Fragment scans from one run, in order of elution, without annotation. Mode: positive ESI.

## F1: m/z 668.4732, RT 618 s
81.0710=7;86.0621=5;117.0965=5;122.0819=4;124.0799=4;135.0498=6;140.0458=4;153.1316=4;154.1248=12;155.1071=6;166.0646=5;166.0864=7;182.0851=4;184.0970=5;246.0962=4;259.1696=4;285.2795=4;287.1523=4;300.1216=4;309.2753=4;311.2976=7;338.1994=4;367.2918=4;430.2510=7;457.3468=6;467.3690=14;582.4369=7;589.4349=21;590.4427=11;610.4792=5;611.4700=5;651.4668=7;664.8099=4;666.4374=4;666.4966=12;668.4752=100

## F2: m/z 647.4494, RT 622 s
109.0985=3;142.0933=2;181.0774=3;184.0717=4;195.0994=3;197.0805=2;247.1269=2;264.2681=19;265.2696=10;280.2656=2;282.2780=3;283.2802=3;291.1624=2;333.2562=3;385.1826=3;391.2060=9;392.2139=3;405.1761=2;453.3628=3;454.3621=2;467.3734=3;474.4008=3;475.3358=9;476.3340=3;489.3573=12;490.3589=3;516.3763=3;523.8922=2;525.8992=14;526.9001=3;527.8972=3;543.9034=9;602.6080=2;630.6293=4;645.4904=4;647.4504=100

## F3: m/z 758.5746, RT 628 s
122.0831=5;134.0930=3;184.0730=100;185.0758=9;186.0796=2;263.1691=2;758.5723=12

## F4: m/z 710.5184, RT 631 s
86.0607=6;133.0667=6;152.1070=5;155.1073=6;181.0817=5;196.0668=7;197.1356=5;211.1485=5;232.1170=5;240.1533=5;255.1250=5;260.1586=6;310.2783=5;313.1556=5;369.1837=5;369.2347=5;389.2281=7;405.2040=9;407.2349=5;454.3704=8;456.2368=5;472.2874=5;479.2686=6;693.5193=8;710.5187=100

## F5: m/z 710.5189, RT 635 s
86.0594=6;95.0895=2;108.0828=2;123.0460=3;123.0841=4;124.0487=2;133.0976=2;135.1173=3;141.0886=4;142.0953=3;155.1036=4;208.1329=5;226.1430=5;240.1619=4;251.1899=3;308.1578=3;313.2721=2;329.1564=3;368.2389=3;369.2259=3;398.2530=3;424.2677=3;436.2662=3;453.3625=7;454.2827=5;454.3678=3;467.3719=5;552.4288=3;557.3063=3;603.4645=3;636.4803=3;662.4987=2;692.5077=6;708.4138=3;708.4940=3;710.5200=100

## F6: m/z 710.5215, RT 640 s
95.0883=3;123.0423=2;141.0924=5;152.1105=2;155.1075=2;165.1288=3;166.1223=8;186.1501=2;190.1190=2;208.1351=3;222.1497=3;226.1438=6;229.1954=2;230.1449=2;240.1570=7;251.1276=2;296.1882=2;359.2270=2;389.2095=2;398.2594=4;399.2617=3;454.2848=3;454.3614=4;468.3827=2;472.2887=4;483.3999=2;509.4742=2;521.4006=2;556.4213=7;570.4365=2;607.4841=2;636.5186=3;656.4830=2;692.5136=2;708.9737=2;710.5203=100

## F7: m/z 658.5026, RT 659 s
109.0623=5;123.1171=5;166.0518=6;309.2748=5;313.1296=7;320.1104=5;337.2108=6;341.1482=6;365.1556=5;417.2491=6;546.3730=24;606.4426=6;655.9523=8;656.4968=16;656.9487=6;656.9974=6;658.5035=100

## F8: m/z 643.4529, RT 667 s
122.0788=6;153.0536=5;175.1170=6;177.0870=6;181.0498=6;223.1229=5;228.2002=5;311.1834=6;341.1547=7;366.2457=6;387.2155=17;388.2143=13;403.3242=5;521.8900=6;600.3881=5;643.4553=100

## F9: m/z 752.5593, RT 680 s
102.1292=6;135.0828=5;154.1228=8;154.1360=8;166.1232=6;197.0778=4;240.1591=6;289.1372=4;370.2153=4;411.2823=4;502.2673=4;517.2743=4;550.4478=4;666.5277=6;752.5651=100

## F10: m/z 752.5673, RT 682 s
68.0505=8;193.1195=6;201.1494=4;222.1452=4;240.1531=5;241.1593=6;249.1407=4;313.1631=4;362.2733=7;379.1713=4;391.2090=5;485.2876=6;495.4015=16;580.4575=7;583.3665=4;610.9130=5;670.9560=5;688.4366=6;722.5598=5;728.4534=5;751.0012=4;752.5657=100

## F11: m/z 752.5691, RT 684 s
153.0539=4;155.1095=5;229.1475=4;240.1566=10;314.2010=4;332.2117=5;345.2403=4;352.1841=4;367.2080=4;400.2665=3;439.3505=5;467.2546=5;467.3637=3;468.3007=6;495.4120=4;497.3233=4;586.8479=4;752.5671=100

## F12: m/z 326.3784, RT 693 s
137.0588=6;141.0691=6;186.2223=14;187.2258=5;193.0850=4;326.3798=100

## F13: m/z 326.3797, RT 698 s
85.0994=8;125.1008=7;186.2190=10;326.3765=100

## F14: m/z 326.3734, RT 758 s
80.9470=2;82.9447=2;86.0936=1;104.9911=3;131.0809=1;157.1656=1;162.0462=1;162.9472=1;162.9956=1;184.8889=4;186.2195=26;186.9889=1;187.2218=5;326.3745=100

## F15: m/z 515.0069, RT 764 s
104.9922=56;186.9942=100;187.9977=6;268.9973=51;270.0014=2

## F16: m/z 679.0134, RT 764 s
104.9924=13;186.9943=47;187.9989=3;268.9973=100;270.0012=12;351.0026=6;433.0029=14;434.0093=2;515.0063=4

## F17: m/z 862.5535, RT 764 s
86.0975=6;146.9818=63;184.0735=4;228.9825=2;268.9986=3;575.5060=8;576.5095=4;577.5214=6;597.4861=27;598.4907=9;599.5000=15;600.5068=5;721.4785=33;722.4813=17;723.4920=25;724.4952=11;725.4949=2;778.5324=3;780.5508=100;781.5538=51;782.5668=85;783.5689=27;784.5727=6;862.5576=6

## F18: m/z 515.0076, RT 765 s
104.9923=62;186.9945=100;187.9984=4;268.9983=43;270.0001=4

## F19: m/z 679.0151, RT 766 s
104.9920=12;186.9947=37;268.9972=100;270.0037=2;351.0017=6;433.0038=6

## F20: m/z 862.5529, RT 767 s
86.0969=8;146.9811=58;184.0720=3;228.9869=2;575.5021=6;576.5068=3;577.5228=7;597.4870=21;598.4895=10;599.4971=14;600.5049=7;721.4773=25;722.4800=13;723.4922=20;724.4955=6;780.5507=100;781.5540=53;782.5652=79;783.5689=31;784.5749=8;862.5553=7

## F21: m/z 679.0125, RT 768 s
104.9919=9;186.9946=31;228.9881=2;268.9974=100;270.0020=5;351.0029=4;433.0042=11

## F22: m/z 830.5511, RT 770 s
86.0963=14;146.9815=100;184.0715=84;245.0192=9;304.0916=26;329.1118=9;363.1040=10;376.1126=16;388.1848=25;389.1872=7;489.3539=21;490.3582=8;500.3083=28;505.3493=27;506.3585=7;559.3245=15;572.3308=15;585.3523=8;613.3500=18;628.3981=8;629.3428=10;643.4147=9;645.4843=31;646.4858=27;647.4915=7;649.5162=34;650.5253=11;672.4176=11;673.4255=7;688.4117=9;769.4761=26;770.4855=16;773.5048=22;774.5107=11;828.5488=33;830.5554=19

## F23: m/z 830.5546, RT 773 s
86.0973=13;146.9814=72;184.0727=100;245.0209=10;304.0917=40;329.1148=13;363.1045=11;376.1134=8;388.1853=34;489.3558=19;500.3120=25;501.2608=11;501.3145=10;505.3501=28;506.3549=8;513.2559=10;559.3235=21;572.3344=8;613.3475=23;623.5044=9;628.3938=11;629.3442=23;645.4868=32;646.4881=17;649.5165=34;650.5238=15;672.4197=17;673.4282=11;688.4202=9;769.4792=27;770.4826=15;771.4917=10;773.5087=28;774.5155=15;828.5533=37;830.5610=15

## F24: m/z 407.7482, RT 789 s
86.0960=60;124.9994=50;135.0208=16;148.9891=17;153.0228=23;154.9854=27;163.0159=79;163.1378=25;164.0177=16;165.0185=37;166.0633=18;167.0353=19;169.0150=18;170.9944=53;176.9962=21;181.0529=21;183.0013=19;184.0724=100;184.9869=23;185.0109=40;185.0499=19;186.9762=16;195.0677=18;197.0106=41;200.9922=23;205.0256=21;223.9999=17;231.0055=16;237.0480=23;239.9955=16;256.0264=20;270.0166=19;282.8920=19;332.1482=18;333.1537=20;334.1597=19

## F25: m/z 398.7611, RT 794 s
78.0293=7;85.1026=9;98.9664=6;110.9744=7;115.9628=24;117.9585=19;119.9554=10;124.9999=20;125.0639=6;128.9923=8;131.9745=13;139.0751=6;139.1106=7;144.9792=7;163.0165=24;166.0621=24;184.0732=19;211.0985=8;222.0258=7;223.0804=7;240.0076=7;243.2053=7;255.0040=9;294.1490=9;295.1939=21;298.9723=7;302.1581=14;319.1942=100;320.1958=27;321.2093=7;337.2058=35;340.2226=12;351.2161=7;362.2622=6;379.3218=8;382.9826=7

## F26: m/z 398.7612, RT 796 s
86.0963=22;90.9960=5;98.9602=3;115.9631=8;117.9606=9;124.9976=11;131.9758=5;133.9344=4;139.0808=4;140.9848=4;143.0034=6;151.1124=4;151.9985=3;163.0150=6;167.0684=3;172.9903=4;179.0139=4;181.0236=6;184.0737=12;201.0207=3;228.0388=4;233.1644=4;234.9780=3;256.0040=4;290.2825=4;292.8038=4;295.1957=19;319.1940=100;319.9750=8;320.2008=18;321.2090=10;337.2052=37;338.2104=11;339.2207=5;373.9586=7;384.2630=4

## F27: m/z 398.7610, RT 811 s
56.9668=6;70.0680=5;76.9334=4;86.0994=9;87.1003=7;115.9609=27;117.9618=10;119.9608=6;125.0003=9;131.9885=5;133.9718=5;162.9453=8;163.0162=11;163.0314=5;166.0631=4;184.0758=6;192.9595=6;216.9533=8;238.8690=5;256.9658=11;263.0669=5;274.9759=8;276.8501=5;278.9633=6;293.1541=5;295.1939=11;313.2053=11;319.1943=100;320.1995=29;321.2126=18;322.2069=4;331.9565=5;337.2054=44;338.2085=7;339.2207=5;358.9629=5

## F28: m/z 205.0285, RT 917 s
59.0072=7;101.0203=5;102.9964=24;104.9954=6;111.0046=5;114.9839=5;132.9997=5;138.9973=5;140.9513=5;145.0083=100;146.0123=6;151.0466=6;163.0220=16;163.9232=6

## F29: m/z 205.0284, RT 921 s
101.0181=28;102.9982=32;104.9909=11;128.9888=5;145.0074=100;146.0196=12;163.0197=34

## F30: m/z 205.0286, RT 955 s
84.0025=6;101.0187=45;102.0091=6;102.9675=13;102.9991=18;104.9911=7;110.9977=7;113.0071=7;113.9883=5;121.0053=13;126.0173=6;133.0009=11;142.9460=8;145.0085=100;146.0153=6;147.8981=6;163.0164=28

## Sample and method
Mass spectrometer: impact
Study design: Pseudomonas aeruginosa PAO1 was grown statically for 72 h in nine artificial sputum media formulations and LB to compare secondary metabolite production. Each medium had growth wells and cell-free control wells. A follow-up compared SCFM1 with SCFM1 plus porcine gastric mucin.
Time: 72 h
Medium: Soothill artificial sputum medium
Setting: static 24-well plate, 37 C
Run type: medium control
Project: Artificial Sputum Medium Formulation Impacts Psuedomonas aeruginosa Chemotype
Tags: artificial sputum medium, ASM, Biofilm
